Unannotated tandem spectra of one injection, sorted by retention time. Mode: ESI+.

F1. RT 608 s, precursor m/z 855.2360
357.0663=99
373.1004=100

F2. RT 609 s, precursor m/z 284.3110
88.0763=36
102.0924=44
240.2341=49
267.0011=32
268.9765=100
268.9941=26
269.9779=30

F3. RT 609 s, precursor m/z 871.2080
175.8114=6
455.3098=10
523.3698=6
524.3598=6
533.2585=11
592.2616=15
593.2757=100
594.2844=40
595.2769=13
611.4626=12
645.4738=10
692.5146=7
804.5359=6
855.4998=15
856.5010=7
869.5748=6

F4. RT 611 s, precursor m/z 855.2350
357.0698=100
373.0996=88

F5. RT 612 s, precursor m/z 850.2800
221.0846=6
223.0650=14
281.0516=24
282.0516=7
297.0834=17
341.0187=13
342.0183=5
355.0705=83
356.0718=30
357.0683=19
371.1021=100
372.1030=36
373.0994=20
374.1010=4
429.0892=35
430.0894=16
431.0860=10
445.1208=44
446.1204=20
447.1176=11
503.1092=10
504.1097=4

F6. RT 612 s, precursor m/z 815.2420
147.0668=6
207.0333=4
221.0846=25
222.0864=5
267.0006=5
281.0515=38
282.0524=11
283.0493=5
341.0188=10
355.0707=100
356.0712=34
357.0686=20
415.0361=10
416.0372=4
429.0892=11
430.0907=5
503.1079=6

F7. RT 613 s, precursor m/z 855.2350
357.0682=100
373.0999=100

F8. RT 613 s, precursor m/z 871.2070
262.3113=8
355.0678=6
533.2465=10
592.2631=9
593.2772=100
594.2760=50
595.2475=7
595.2776=14
611.4812=6
644.4555=5
645.4548=5
786.4985=6
853.4833=10
854.5045=8
855.4937=11
869.5729=9

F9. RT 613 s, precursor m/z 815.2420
147.0666=7
221.0851=22
222.0859=5
266.9993=5
281.0512=40
282.0517=11
283.0511=5
341.0181=10
355.0706=100
356.0706=35
357.0684=20
415.0375=9
429.0887=11
430.0881=5
503.1068=7

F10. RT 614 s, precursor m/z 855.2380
373.1014=100

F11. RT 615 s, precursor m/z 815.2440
147.0666=7
207.0331=5
221.0854=25
222.0861=5
266.9991=6
281.0515=38
282.0528=10
283.0490=6
341.0177=12
355.0707=100
356.0712=39
357.0684=22
415.0373=10
416.0370=4
429.0889=12
430.0909=6
503.1073=6

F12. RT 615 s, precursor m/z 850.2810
221.0847=7
223.0642=14
281.0516=24
282.0517=7
297.0831=15
298.0846=5
341.0172=13
342.0185=4
355.0700=87
356.0713=31
357.0687=16
371.1020=100
372.1021=35
373.0996=20
429.0883=39
430.0899=15
431.0868=10
445.1206=44
446.1214=19
447.1180=10
503.1074=9
504.1086=5
519.1402=5

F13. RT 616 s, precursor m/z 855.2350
357.0689=94
373.1005=100

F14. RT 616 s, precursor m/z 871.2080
441.2997=6
592.2681=6
593.2752=100
594.2790=30
595.2455=5
595.2704=7
626.4500=5
643.4343=5
708.6456=8
709.6497=5
786.5092=7
837.4855=12
855.4963=12
869.4318=6
869.5873=7
869.6873=7

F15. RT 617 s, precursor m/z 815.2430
147.0662=7
221.0850=24
222.0848=5
266.9999=4
281.0518=38
282.0530=11
283.0490=6
295.1037=5
341.0195=10
355.0708=100
356.0715=33
357.0685=20
358.0689=4
415.0374=10
416.0392=4
429.0889=12
430.0923=5
503.1076=7

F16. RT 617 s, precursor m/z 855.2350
357.0674=63
373.1014=87
853.4598=100

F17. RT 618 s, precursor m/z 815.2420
147.0657=6
207.0335=4
221.0854=24
222.0852=4
266.9988=5
281.0515=38
282.0524=11
283.0491=6
295.1031=4
341.0186=10
355.0703=100
356.0710=32
357.0687=21
415.0363=10
416.0363=5
429.0900=11
430.0900=5
503.1076=7

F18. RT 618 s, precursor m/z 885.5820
547.2319=32
548.2387=10
606.2476=6
607.2545=100
608.2576=37
609.2625=10
853.4760=5
857.5584=9
858.5562=6

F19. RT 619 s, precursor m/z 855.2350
357.0702=52
373.0995=70
853.4561=100

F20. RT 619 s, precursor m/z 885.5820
547.2356=27
548.2393=13
606.2452=6
607.2552=100
608.2585=40
609.2647=12
853.4693=6
857.5596=9
858.5650=6

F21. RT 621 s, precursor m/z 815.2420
147.0668=7
221.0842=25
222.0845=6
266.9992=4
281.0515=38
282.0518=11
283.0490=6
341.0181=11
355.0702=100
356.0708=35
357.0674=20
415.0349=10
429.0878=12
430.0901=6
503.1066=7
813.5652=6

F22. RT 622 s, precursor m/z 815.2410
147.0663=7
207.0310=4
221.0848=24
222.0857=4
266.9989=5
281.0514=40
282.0525=11
283.0501=5
295.1036=5
341.0193=12
355.0698=100
356.0710=34
357.0673=20
415.0384=10
429.0882=11
503.1069=7
813.5682=7

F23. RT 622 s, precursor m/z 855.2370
357.0667=100
373.1015=65
374.1024=48

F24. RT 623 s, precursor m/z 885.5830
547.2328=33
548.2369=11
579.2674=4
606.2490=7
607.2556=100
608.2579=44
609.2656=14
853.4741=4
857.5584=9
858.5603=6

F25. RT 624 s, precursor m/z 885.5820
547.2351=30
548.2363=11
579.2682=4
606.2486=7
607.2574=100
608.2594=42
609.2629=14
853.4761=5
857.5577=11
858.5517=5

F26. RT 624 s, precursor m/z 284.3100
90.8685=28
181.0240=33
240.2326=30
266.9985=46
268.9796=100
269.9762=30

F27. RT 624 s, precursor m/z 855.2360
283.0199=57
356.0726=50
357.0695=76
373.1024=66
696.6484=68
771.4767=100
853.5618=58

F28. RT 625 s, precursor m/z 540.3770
141.1032=47
154.9139=51
225.9370=100
371.1636=97
503.4677=48

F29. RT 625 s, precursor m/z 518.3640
517.3719=3
517.4366=1
518.3430=100
518.4078=3
518.4442=1
518.8450=56

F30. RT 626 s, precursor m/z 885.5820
547.2348=29
548.2413=9
606.2463=6
607.2557=100
608.2603=39
609.2617=11
853.4708=5
857.5535=10
858.5618=6

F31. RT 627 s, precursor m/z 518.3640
281.0519=100

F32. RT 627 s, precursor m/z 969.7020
969.5391=1
969.5834=1
969.6694=100
969.7618=3

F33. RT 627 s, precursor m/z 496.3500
371.1620=100

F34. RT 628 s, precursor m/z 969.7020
969.5768=1
969.6699=100
969.7622=3

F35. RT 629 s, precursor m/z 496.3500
371.1635=100

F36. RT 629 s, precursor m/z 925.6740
925.5642=1
925.6436=100
925.7369=3

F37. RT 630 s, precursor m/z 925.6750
925.5507=1
925.6429=100
925.7334=3

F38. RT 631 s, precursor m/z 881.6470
547.2329=32
607.2556=100

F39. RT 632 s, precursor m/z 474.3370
307.1115=23
363.1718=100
364.1747=24
419.2352=27
420.2396=15
433.1733=11
435.3468=12

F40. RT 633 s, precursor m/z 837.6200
837.5035=1
837.5900=100
837.6777=3

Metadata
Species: Camellia sinensis
Material: green tea
Project: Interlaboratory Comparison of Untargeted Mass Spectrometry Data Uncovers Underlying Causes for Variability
